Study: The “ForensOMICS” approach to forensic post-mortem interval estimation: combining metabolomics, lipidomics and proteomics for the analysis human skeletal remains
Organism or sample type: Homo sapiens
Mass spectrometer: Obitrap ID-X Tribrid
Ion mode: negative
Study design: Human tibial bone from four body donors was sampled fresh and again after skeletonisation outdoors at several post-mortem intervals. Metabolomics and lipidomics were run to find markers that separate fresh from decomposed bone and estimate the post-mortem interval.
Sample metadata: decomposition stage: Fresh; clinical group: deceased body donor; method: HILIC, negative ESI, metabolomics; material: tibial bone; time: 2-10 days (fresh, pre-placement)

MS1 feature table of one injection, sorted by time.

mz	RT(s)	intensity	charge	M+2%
651.297	192	6.6e4	1	-
772.374	192	5.6e4	-	-
573.362	192	4.4e4	1	-
831.596	192	1.8e5	1	-
554.310	192	8.0e4	1	-
412.121	192	5.2e4	-	-
559.344	193	8.5e4	-	-
726.385	193	4.7e4	1	-
815.565	194	8.4e4	-	-
790.553	194	5.4e4	-	-
579.424	194	4.7e4	-	-
857.608	195	1.1e5	1	-
481.351	195	5.0e4	1	-
853.655	195	5.2e4	1	-
635.302	196	8.5e4	1	-
513.334	196	4.9e4	-	-
594.480	196	8.5e4	-	-
900.989	196	5.1e4	-	-
523.362	197	8.5e4	1	-
677.432	198	9.4e4	1	-
795.595	199	2.3e5	1	13
827.495	199	1.9e5	1	-
801.480	199	1.7e5	1	22
639.355	199	1.1e5	-	-
564.389	199	7.7e4	-	-
752.531	199	6.9e4	-	-
826.610	199	5.5e4	-	-
765.549	200	1.4e5	1	-
719.481	200	1.3e5	1	37
698.448	200	7.2e4	-	-
674.447	200	5.7e4	-	-
633.341	200	5.6e4	-	-
853.561	200	5.2e4	-	-
716.457	200	4.3e4	-	-
889.599	200	4.2e4	-	-
718.472	200	1.5e5	-	-
593.476	200	1.5e5	-	-
699.461	200	1.3e5	1	-
439.282	200	1.2e5	-	-
673.443	200	6.1e4	-	-
596.391	200	5.7e4	-	-
987.675	200	5.5e4	-	-
1011.688	200	4.9e4	-	-
561.300	200	4.7e4	-	-
996.701	200	4.7e4	-	-
861.568	200	4.6e4	1	-
913.617	200	4.2e4	-	-
481.329	201	2.3e5	-	-
378.916	201	1.7e5	-	-
483.326	201	9.0e4	-	-
740.602	201	7.6e4	-	-
520.384	201	6.5e4	-	-
458.877	201	6.4e4	-	-
441.279	201	5.3e4	-	-
855.582	201	5.3e4	-	-
468.313	202	1.4e5	-	-
381.193	202	1.3e5	1	-
569.540	202	1.2e5	-	-
925.768	202	8.7e4	1	-
952.786	202	6.7e4	-	-
839.584	202	6.5e4	-	-
622.438	202	5.0e4	-	-
404.159	202	4.3e4	-	-
439.352	202	1.6e5	1	-
402.162	202	1.3e5	-	-
833.574	202	1.2e5	-	-
707.471	202	1.1e5	-	-
1021.714	202	8.2e4	1	-
617.182	202	7.4e4	-	-
384.873	202	5.9e4	-	-
663.445	202	5.8e4	-	-
685.169	202	5.7e4	-	-
751.496	202	5.5e4	-	-
881.594	202	5.3e4	-	-
413.220	202	4.9e4	-	-
987.616	202	4.9e4	-	-
594.852	202	4.4e4	-	-
807.596	203	2.3e5	-	-
849.606	203	1.9e5	1	-
725.480	203	1.4e5	-	-
641.461	203	1.3e5	1	-
691.535	203	1.2e5	1	-
520.908	203	1.1e5	-	-
527.288	203	8.0e4	1	-
995.697	203	6.9e4	-	-
694.496	203	6.8e4	-	-
588.895	203	6.6e4	-	-
993.682	203	6.3e4	1	-
520.848	203	6.2e4	-	-
895.611	203	5.9e4	-	-
526.865	203	5.0e4	-	-
743.490	203	4.8e4	-	-
723.464	203	4.4e4	-	-
406.305	203	4.3e4	-	-
754.547	203	4.2e4	-	-
741.606	203	4.2e4	-	-
384.933	203	2.5e5	-	-
447.346	203	2.4e5	1	-
709.487	203	2.4e5	-	-
755.490	203	2.2e5	1	-
